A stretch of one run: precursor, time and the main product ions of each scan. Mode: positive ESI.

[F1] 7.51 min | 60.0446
    56.3385:100

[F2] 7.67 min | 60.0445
    58.2546:100

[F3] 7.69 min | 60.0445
    52.5068:100

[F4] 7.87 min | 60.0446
    52.0695:100
    52.1823:84
    55.6525:95

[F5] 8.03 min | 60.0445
    53.8745:100
    57.9387:90

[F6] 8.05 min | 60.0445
    53.4867:100

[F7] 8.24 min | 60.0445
    51.0084:100
    55.3418:98
    55.6973:85
    57.1013:93

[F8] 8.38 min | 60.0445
    58.0586:100

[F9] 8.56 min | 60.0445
    53.3305:100

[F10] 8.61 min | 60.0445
    50.3979:98
    51.7501:95
    54.6386:91
    54.7142:81
    55.5527:100
    57.5112:87

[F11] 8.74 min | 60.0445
    51.0622:100

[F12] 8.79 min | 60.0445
    59.5232:100

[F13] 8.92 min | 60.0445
    50.4752:100

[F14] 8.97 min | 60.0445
    51.7737:100
    55.0619:97

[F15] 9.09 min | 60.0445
    54.5222:89
    58.4660:100

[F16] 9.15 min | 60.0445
    54.2188:100

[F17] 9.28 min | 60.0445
    56.6144:100

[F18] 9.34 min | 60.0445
    56.7688:100

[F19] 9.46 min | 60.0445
    52.9615:100

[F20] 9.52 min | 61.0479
    51.0010:2
    61.0479:100

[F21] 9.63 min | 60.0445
    51.9312:100
    52.8486:76
    55.6490:83
    57.0676:81
    57.1583:67

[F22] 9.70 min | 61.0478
    53.6812:1
    58.7952:1
    61.0479:100

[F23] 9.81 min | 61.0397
    55.5010:2
    61.0397:100
    61.0415:25

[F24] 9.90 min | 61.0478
    50.1234:2
    50.9550:2
    50.9952:1
    51.6642:2
    52.0503:2
    61.0479:100

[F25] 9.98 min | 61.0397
    61.0397:65
    61.0415:15
    61.0479:100
    61.0842:25

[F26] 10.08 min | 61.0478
    53.2021:2
    61.0479:100

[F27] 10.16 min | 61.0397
    61.0397:57
    61.0415:15
    61.0478:100
    61.0779:3
    61.0842:24

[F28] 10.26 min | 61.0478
    60.8760:2
    61.0397:56
    61.0415:21
    61.0479:100
    61.0842:31

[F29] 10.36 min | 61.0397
    61.0397:56
    61.0415:17
    61.0479:100
    61.0843:23

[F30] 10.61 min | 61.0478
    55.2439:1
    61.0479:100

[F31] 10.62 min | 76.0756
    52.4906:1
    52.9750:2
    57.9314:2
    58.0653:100
    59.0731:83
    63.8179:1
    64.6232:1
    76.0756:49

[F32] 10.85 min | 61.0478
    61.0398:47
    61.0415:21
    61.0478:100
    61.0842:27

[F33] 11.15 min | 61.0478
    53.4426:2
    61.0479:100

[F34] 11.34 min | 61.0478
    52.8943:2
    54.6698:2
    61.0479:100

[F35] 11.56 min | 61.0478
    52.8671:2
    56.9456:2
    57.8214:2
    61.0479:100

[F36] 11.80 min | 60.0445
    50.7515:96
    51.0462:100
    52.6439:90
    53.6166:86
    57.1116:93
    57.9413:86

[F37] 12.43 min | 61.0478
    57.0691:2
    61.0479:100

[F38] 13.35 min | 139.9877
    57.9349:21
    58.0518:2
    58.0654:3
    74.0963:6
    98.9611:5
    116.9718:100
    139.9879:23

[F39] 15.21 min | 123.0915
    67.0542:1
    81.0697:2
    82.0650:3
    95.0854:1
    123.0915:100

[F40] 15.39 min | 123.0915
    67.0542:1
    81.0698:1
    82.0650:4
    95.0855:1
    123.0915:100

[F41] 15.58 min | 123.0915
    67.0542:1
    81.0697:1
    82.0650:3
    95.0854:1
    123.0916:100

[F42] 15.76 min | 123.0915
    67.0542:1
    81.0698:1
    82.0651:3
    95.0854:1
    123.0916:100

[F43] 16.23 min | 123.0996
    67.0542:2
    81.0697:2
    82.0650:11
    95.0853:3
    123.0993:100

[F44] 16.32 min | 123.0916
    67.0542:1
    81.0698:1
    82.0651:4
    95.0855:1
    123.0916:100

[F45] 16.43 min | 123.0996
    67.0542:2
    81.0698:2
    82.0651:12
    95.0854:2
    123.0993:100

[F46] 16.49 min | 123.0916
    67.0543:1
    81.0699:1
    82.0651:3
    95.0855:1
    123.0916:100

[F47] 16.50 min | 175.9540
    90.9766:21
    104.8643:2
    107.9667:100

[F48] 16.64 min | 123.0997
    67.0542:2
    81.0698:3
    82.0651:11
    95.0854:2
    123.0994:100

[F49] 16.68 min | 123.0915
    67.0541:1
    81.0697:1
    82.0651:4
    95.0853:1
    123.0915:100

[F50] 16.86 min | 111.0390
    56.9650:3
    57.9349:1
    60.0445:2
    78.9986:3
    83.0603:4
    88.0042:100
    97.0095:85
    100.0109:3
    100.0140:1
    106.0147:8

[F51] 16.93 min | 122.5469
    63.0619:77
    67.0543:96
    80.0495:100
    81.0697:95
    81.8989:86
    82.8979:79
    95.9927:84
    110.1153:83

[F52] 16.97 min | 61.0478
    61.0397:30
    61.0415:19
    61.0479:100
    61.0779:2
    61.0842:17
    61.3464:1
    61.3486:2

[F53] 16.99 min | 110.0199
    87.0040:100
    96.0092:29
    96.9289:10

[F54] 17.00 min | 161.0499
    90.9562:1
    97.0076:1
    120.0235:3
    138.0341:100
    161.0500:38

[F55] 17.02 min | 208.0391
    84.9595:6
    85.9453:8
    103.9559:6
    123.9735:20
    126.9719:12
    140.9511:9
    144.9824:89
    150.0662:35
    162.9930:100
    167.9981:11
    181.0036:17
    185.9739:8
    186.0090:37
    204.0195:17

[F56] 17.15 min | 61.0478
    61.0398:31
    61.0415:15
    61.0479:100
    61.0842:11

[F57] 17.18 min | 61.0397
    61.0397:31
    61.0415:17
    61.0479:100
    61.0780:2
    61.0843:9

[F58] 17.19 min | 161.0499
    120.0233:3
    138.0341:100
    161.0500:30

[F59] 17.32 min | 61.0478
    61.0397:35
    61.0415:17
    61.0479:100
    61.0842:9

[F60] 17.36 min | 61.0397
    61.0397:39
    61.0415:17
    61.0478:100
    61.0842:8

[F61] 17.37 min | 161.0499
    97.0075:2
    120.0232:3
    138.0340:100
    161.0500:32

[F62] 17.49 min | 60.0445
    50.2444:100

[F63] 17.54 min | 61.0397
    61.0397:46
    61.0415:17
    61.0478:100
    61.0842:6

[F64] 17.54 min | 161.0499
    120.0233:3
    138.0341:100
    161.0500:26

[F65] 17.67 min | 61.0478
    61.0397:51
    61.0415:18
    61.0479:100
    61.0779:1
    61.0843:5

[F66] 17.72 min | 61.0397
    61.0397:55
    61.0415:18
    61.0478:100
    61.0842:4

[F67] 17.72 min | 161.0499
    120.0234:3
    138.0340:100
    161.0500:24

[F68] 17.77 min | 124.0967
    83.0602:100
    96.0444:56
    106.0652:63
    107.0604:57

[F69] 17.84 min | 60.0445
    51.5918:100

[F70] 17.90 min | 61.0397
    61.0398:65
    61.0415:17
    61.0478:100
    61.0843:3

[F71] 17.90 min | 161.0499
    120.0232:3
    133.0646:1
    138.0340:100
    161.0500:24

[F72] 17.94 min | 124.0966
    52.0222:35
    83.0602:100
    96.0441:61
    106.0648:46

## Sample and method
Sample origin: Komagataella phaffii
Acquired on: Q Exactive HF
Preparation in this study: Acquity HSS T3 reverse phase column (2.1 x 150 mm, 1.8 um); A: water 0.1% formic acid, B: 95% acetonitrile; Q Exactive HF, DDA, positive mode.
This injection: method: reverse phase, positive mode, DDA, Q Exactive HF
Project: Komagataella phaffii metabolites RP ACN
